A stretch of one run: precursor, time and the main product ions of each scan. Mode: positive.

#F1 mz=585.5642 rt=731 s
583.539;33
582.408;28
582.336;44
547.490;30
543.347;43
538.526;31
534.426;30
519.493;73
518.497;100
518.251;31
515.402;44
499.337;41
427.362;47
379.914;32
362.915;30
347.268;32
312.299;38
311.322;32
311.293;42
311.091;32
289.135;30
284.991;31
284.286;40
283.264;35
280.306;40
256.260;33
255.239;37
249.190;40
242.922;37
237.849;44
229.148;32
226.953;70
216.929;28
200.953;30
198.012;30
158.966;75

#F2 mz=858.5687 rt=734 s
856.578;46
855.852;23
855.735;26
793.645;23
792.585;45
791.585;43
790.573;65
789.488;23
788.477;23
731.493;30
668.469;23
665.531;22
515.903;49
500.370;94
469.933;22
459.941;22
458.364;24
430.915;100
394.034;22
362.921;32
344.243;24
336.822;34
335.272;22
332.267;25
319.180;22
315.279;24
294.941;22
265.969;26
256.964;23
256.311;25
226.948;47
211.098;29
181.999;31
158.965;52
111.116;25
91.062;23

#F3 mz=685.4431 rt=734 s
685.436;100
683.657;18
683.590;34
683.443;9
682.466;10
681.621;11
674.782;12
620.067;13
547.493;14
542.488;10
540.771;10
537.450;10
535.479;11
525.501;12
434.897;10
433.310;10
421.248;15
378.275;11
366.904;11
356.347;12
355.068;11
351.293;10
349.220;12
346.031;10
313.276;11
311.322;16
311.260;14
293.279;12
283.263;11
280.279;11
226.951;10
145.963;16
140.043;14
123.094;12

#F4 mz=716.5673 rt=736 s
716.561;29
714.548;34
656.471;22
655.516;20
655.459;27
648.548;20
575.535;19
510.522;15
509.478;15
445.358;16
443.317;21
430.921;16
421.301;19
411.282;18
390.343;16
379.918;18
379.278;23
365.207;15
356.269;17
351.297;17
340.292;63
339.287;100
339.099;16
294.937;15
276.953;18
242.924;15
227.951;18
226.953;41
184.071;16
181.996;17
155.009;15
149.089;17
136.124;21
121.103;24
105.005;16
104.070;16

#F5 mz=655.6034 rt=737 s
655.597;100
653.584;66
653.500;26
652.565;32
651.697;39
620.423;26
611.646;26
586.561;22
541.404;22
525.369;24
518.492;28
501.498;20
500.491;27
469.169;31
445.354;26
434.918;22
430.937;24
393.315;25
386.993;27
385.239;24
372.360;27
368.391;24
336.014;29
333.235;26
315.162;33
300.288;26
298.912;22
294.930;24
280.262;31
271.049;22
245.941;24
231.000;25
226.950;69
162.088;21
162.022;27
158.966;21

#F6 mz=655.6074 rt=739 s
653.592;68
653.378;47
636.623;45
628.664;47
591.504;47
590.469;84
584.299;43
556.831;47
555.466;53
519.499;61
518.489;64
510.549;55
497.036;61
451.972;47
431.217;48
430.920;57
397.241;43
385.270;45
367.780;49
352.894;49
345.265;57
344.389;72
325.054;64
317.164;44
315.233;65
315.190;43
277.144;48
268.954;48
265.958;52
257.224;77
243.948;53
226.957;100
158.966;96
157.133;65
148.070;56
140.045;59

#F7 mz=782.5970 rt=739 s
782.596;12
780.755;8
780.498;7
779.581;7
764.686;7
750.507;8
719.487;7
716.934;7
659.580;9
645.567;7
636.909;8
566.906;6
551.311;6
498.882;6
439.151;7
411.011;8
405.289;7
391.963;7
378.284;7
257.113;7
242.917;7
239.037;6
226.951;16
216.917;6
215.136;8
207.994;8
196.071;7
190.129;8
185.071;7
184.178;8
184.073;100
138.892;7
123.090;7
104.110;8
85.040;7
54.926;8

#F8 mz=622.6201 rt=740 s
620.527;15
619.349;14
619.269;22
604.631;17
602.087;15
555.659;17
498.909;14
494.843;14
434.893;21
422.404;14
365.187;20
352.902;16
341.343;15
341.039;16
339.339;19
338.343;100
337.416;14
336.332;16
325.284;14
311.291;36
300.300;22
298.906;17
295.114;18
270.983;17
249.180;26
237.156;14
227.960;17
226.950;54
216.925;20
197.133;20
192.084;17
186.993;17
159.966;19
158.966;18
158.112;16
109.061;27

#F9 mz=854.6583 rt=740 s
851.779;25
850.717;29
792.570;25
790.564;52
790.392;26
789.551;29
788.556;43
782.583;28
731.491;31
720.496;26
566.894;27
536.856;28
515.893;30
511.984;24
501.378;25
498.909;22
447.909;23
446.887;50
430.920;27
401.933;23
379.920;31
378.901;25
373.374;22
362.921;35
323.043;29
311.933;34
268.250;28
253.183;28
243.941;32
228.958;22
226.953;100
187.167;23
161.122;32
135.118;25
108.087;36
107.971;26

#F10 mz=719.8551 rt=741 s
717.589;40
699.736;21
686.535;20
655.599;26
648.654;21
587.496;22
575.546;23
560.362;21
545.475;20
517.236;21
409.779;24
379.921;22
362.922;45
359.256;23
354.911;24
340.286;31
339.330;23
339.288;72
335.184;20
323.300;22
311.950;25
310.908;21
283.977;19
248.251;24
247.240;22
243.942;36
242.926;44
227.957;23
226.948;100
184.077;43
174.944;23
163.148;24
135.111;26
125.002;22
124.118;21
106.954;23

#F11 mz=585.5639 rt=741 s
585.566;100
583.541;34
583.468;19
583.381;16
582.210;12
567.399;13
557.878;19
541.367;32
529.356;14
519.260;21
515.487;13
465.489;21
449.275;22
420.889;16
378.244;18
362.937;25
359.203;27
315.226;34
315.116;32
314.947;12
311.290;40
310.911;23
283.260;16
275.078;24
267.957;23
247.913;11
243.941;25
242.924;28
226.951;59
181.947;21
175.036;35
158.966;22

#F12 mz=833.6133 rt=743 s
833.612;78
831.702;12
831.586;31
830.648;14
809.511;13
769.461;15
765.554;15
764.553;14
755.697;14
626.451;18
588.450;15
576.669;19
568.327;17
566.884;14
535.385;12
498.893;17
494.904;13
476.291;14
471.364;15
460.925;13
458.886;22
458.375;13
430.914;77
422.873;13
362.923;100
348.172;15
346.985;18
320.267;12
316.179;14
294.937;12
226.949;65
226.889;18
208.002;14
182.006;17
141.965;14
120.972;16

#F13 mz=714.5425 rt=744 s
714.540;24
712.607;22
712.510;23
667.438;22
657.487;24
656.481;31
655.466;43
591.493;47
576.545;25
557.525;24
539.494;24
538.504;23
530.518;25
509.489;56
507.165;21
502.464;25
498.912;26
475.293;29
463.328;21
453.300;25
430.920;24
387.314;25
378.276;24
362.925;30
340.287;35
339.293;100
308.300;28
294.936;23
242.921;28
238.109;24
226.954;26
184.067;51
181.081;25
158.963;25
147.000;24
115.071;26

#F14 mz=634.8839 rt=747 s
632.573;7
631.548;6
614.624;5
600.378;5
566.280;5
519.385;5
502.887;6
500.361;6
450.290;5
436.241;5
405.336;6
378.154;6
371.155;6
362.925;18
362.152;5
337.236;5
335.216;7
311.288;6
307.110;5
300.258;6
294.963;5
294.937;6
267.149;5
251.126;7
228.953;7
227.954;5
226.951;100
205.845;5
195.097;5
184.075;5
159.970;7
158.962;31
153.083;6
153.053;7
151.953;5
70.994;8

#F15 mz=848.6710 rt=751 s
846.676;19
845.632;20
790.566;21
729.486;20
719.427;20
532.411;40
514.384;19
499.339;18
498.903;56
448.915;29
442.922;23
440.341;32
434.896;18
431.911;26
430.916;24
405.284;22
394.293;20
362.929;30
348.149;23
341.130;19
289.242;19
270.109;22
267.198;20
265.957;19
256.080;23
226.952;100
216.926;20
209.129;19
208.123;20
201.159;22
185.137;19
161.132;20
148.128;26
135.113;19
119.083;22
108.946;21

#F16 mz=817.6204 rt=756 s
817.611;100
815.785;14
814.711;13
814.574;17
814.345;12
813.684;13
796.800;12
790.810;16
733.004;12
670.160;14
643.638;13
636.417;14
608.879;14
591.505;14
577.099;14
570.885;13
566.881;12
531.334;16
502.892;14
498.904;19
430.910;16
377.115;16
373.266;13
362.920;25
347.263;14
325.086;15
295.114;13
281.048;16
272.974;13
270.980;21
242.915;17
226.950;22
189.060;19
187.148;14
184.071;26
158.964;13

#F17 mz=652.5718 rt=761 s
652.563;100
650.935;10
649.571;9
643.633;8
634.467;7
622.937;7
604.436;11
587.500;7
568.555;7
552.755;9
542.140;10
540.826;8
462.426;7
434.893;10
430.908;9
420.228;8
419.372;7
369.870;8
364.959;10
338.934;9
323.167;8
322.235;11
311.318;9
297.278;10
294.937;7
286.294;7
264.268;9
263.115;7
242.923;16
226.951;36
221.117;11
189.085;8
177.028;8
175.948;11
174.941;10
66.973;10

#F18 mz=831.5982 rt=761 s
831.595;54
829.649;35
802.555;24
794.523;24
773.539;25
770.577;25
764.547;34
762.608;30
760.522;43
693.562;29
647.597;33
644.597;34
611.178;32
540.761;29
516.869;33
498.891;46
490.880;28
441.342;37
439.167;25
430.949;28
430.912;52
420.901;41
420.875;26
352.924;41
352.897;49
329.220;41
266.214;31
249.139;26
226.952;100
216.923;25
208.120;30
184.081;35
181.987;33
146.986;31
135.121;26
102.081;30

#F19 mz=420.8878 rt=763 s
419.376;59
419.310;100
419.273;81
419.257;43
419.246;51
419.144;37
418.981;39
418.375;14
418.254;60
403.178;29
375.210;51
375.167;41
363.164;61
361.325;69
359.252;77
353.268;54
333.170;63
321.144;14
319.186;60
315.258;47
310.137;71
254.908;37
251.130;31
249.170;64
243.737;50
237.837;26
226.948;63
218.918;63
216.923;50
180.023;26
158.956;41
124.038;56

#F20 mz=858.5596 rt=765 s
802.590;8
791.573;18
790.564;21
790.298;7
771.860;10
727.546;7
594.469;7
585.522;8
566.886;8
515.885;12
501.374;8
500.366;7
447.912;8
430.917;10
427.345;8
424.262;7
379.923;9
362.979;7
344.250;8
307.219;7
301.207;7
295.146;7
294.941;8
278.182;8
267.024;9
242.925;11
226.952;100
196.065;8
179.163;8
173.136;13
158.965;10
129.070;9
124.846;11
123.119;10
121.099;8
117.140;7

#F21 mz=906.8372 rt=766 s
904.782;16
896.753;17
895.432;16
868.755;14
773.645;17
768.641;13
711.380;14
702.848;21
627.244;14
626.477;14
603.679;14
599.761;13
566.884;41
519.872;13
502.951;13
499.904;29
498.903;48
474.038;14
432.928;13
430.915;100
429.118;13
362.986;21
362.927;49
361.268;14
333.943;15
295.152;14
295.104;17
294.940;26
289.172;15
239.098;13
228.955;13
226.949;92
225.042;16
158.965;16
125.946;19
105.068;16

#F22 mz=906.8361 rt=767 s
903.862;10
807.754;11
805.608;11
772.832;12
647.389;12
634.883;14
591.413;13
566.896;29
565.038;13
500.893;10
499.904;13
499.074;10
498.898;29
477.235;12
432.913;11
430.914;100
429.152;12
429.086;12
428.064;10
363.927;13
362.923;50
355.100;12
355.069;19
354.203;10
339.235;11
318.260;14
299.053;11
294.934;14
283.284;13
283.020;10
258.129;12
244.953;13
226.953;57
199.124;17
149.094;13
135.116;12

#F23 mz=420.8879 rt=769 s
419.315;25
419.272;41
419.206;20
418.376;28
408.862;41
362.131;14
359.253;22
352.260;15
349.838;13
347.891;9
321.155;30
298.346;21
291.226;28
283.093;30
226.952;100
218.920;16
216.932;30
193.083;28
191.836;24
158.959;20
109.096;12

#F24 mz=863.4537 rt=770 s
830.313;15
826.810;15
799.696;17
799.603;15
796.531;15
792.570;22
773.675;16
719.506;20
708.515;16
662.549;14
592.503;15
500.355;14
474.022;18
468.947;15
441.356;19
393.292;15
393.052;14
383.275;17
381.253;16
346.261;15
308.106;17
294.935;17
293.106;14
239.152;14
228.147;21
227.967;16
226.952;100
216.929;17
214.942;15
201.129;14
187.152;16
184.073;23
181.881;14
141.909;16
82.929;15
56.995;16

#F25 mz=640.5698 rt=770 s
640.560;100
638.404;15
637.560;13
636.887;15
624.579;17
612.425;13
607.376;28
556.842;11
439.140;13
433.225;13
419.182;17
381.313;17
371.161;16
367.202;17
362.924;13
341.297;15
313.302;13
312.327;18
312.296;13
311.923;31
311.832;18
311.292;35
310.916;19
300.942;20
283.261;16
266.063;12
256.260;19
250.117;16
243.945;19
232.897;15
228.959;13
226.954;16
158.962;35
106.951;18

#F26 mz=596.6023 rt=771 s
596.597;100
594.827;15
594.323;12
593.363;13
578.367;13
564.328;17
562.869;15
528.281;14
489.839;14
400.208;13
365.237;14
362.914;14
356.742;16
353.126;12
349.804;12
331.346;12
328.319;14
317.210;19
313.335;18
312.328;23
311.295;38
294.947;20
289.186;12
284.292;14
283.277;14
268.957;12
259.927;19
240.263;16
230.058;12
226.951;12
197.128;16
194.101;15
158.966;12
151.074;21
132.945;20
126.919;18

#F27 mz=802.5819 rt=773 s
798.699;27
798.570;28
770.874;25
770.830;24
763.536;24
746.512;35
744.504;38
743.635;27
743.504;64
738.513;30
735.592;29
733.592;27
732.676;25
702.887;29
655.433;24
621.528;24
619.511;25
599.444;36
581.163;25
564.928;23
472.903;27
465.232;30
465.192;24
430.916;35
363.937;38
362.930;28
294.935;27
276.138;24
229.160;24
228.964;25
226.949;100
201.164;32
184.074;41
140.130;26
129.043;26
89.113;27

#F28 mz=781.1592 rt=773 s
779.535;14
779.374;14
779.151;59
778.592;19
777.632;12
777.366;13
739.475;15
724.505;13
723.547;17
723.461;13
719.529;15
710.377;16
668.590;13
645.602;12
605.580;13
586.579;13
515.897;13
498.917;13
441.045;14
430.909;16
413.276;13
409.371;15
405.285;14
378.890;13
364.917;13
362.936;18
310.907;14
243.948;12
226.953;14
207.988;13
196.069;20
185.072;21
184.074;100
146.983;16
135.010;17
92.940;15

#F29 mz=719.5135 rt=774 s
719.505;88
717.550;53
663.463;37
663.427;34
610.014;33
579.544;33
578.527;28
577.549;34
575.554;31
570.862;34
379.930;33
378.276;35
376.702;29
362.925;53
359.365;31
345.246;33
340.300;38
339.286;100
337.281;30
325.262;31
311.922;40
311.346;30
277.174;30
275.276;37
270.987;40
265.255;29
254.279;28
243.944;44
226.953;98
219.214;32
198.981;36
184.111;37
184.075;38
179.173;43
173.136;32
115.071;39

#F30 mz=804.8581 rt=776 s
802.677;23
802.581;78
799.891;22
770.829;23
768.589;24
745.528;21
744.532;23
744.492;29
724.569;23
702.854;48
670.185;23
639.018;29
634.878;28
606.955;25
566.891;26
548.474;25
546.143;31
498.888;21
481.222;26
465.213;26
447.892;29
430.913;56
425.327;32
411.253;31
362.924;67
361.252;21
304.005;22
235.129;23
227.218;21
226.985;33
226.954;100
211.982;27
184.083;27
158.974;31
100.099;32
86.989;21

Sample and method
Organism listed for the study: Bryozoan and Tunicates
Instrument: maXis
Preparation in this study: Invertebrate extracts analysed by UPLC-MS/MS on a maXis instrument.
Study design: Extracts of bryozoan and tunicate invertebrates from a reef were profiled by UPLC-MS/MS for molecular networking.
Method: UPLC-MS/MS, maXis
Material: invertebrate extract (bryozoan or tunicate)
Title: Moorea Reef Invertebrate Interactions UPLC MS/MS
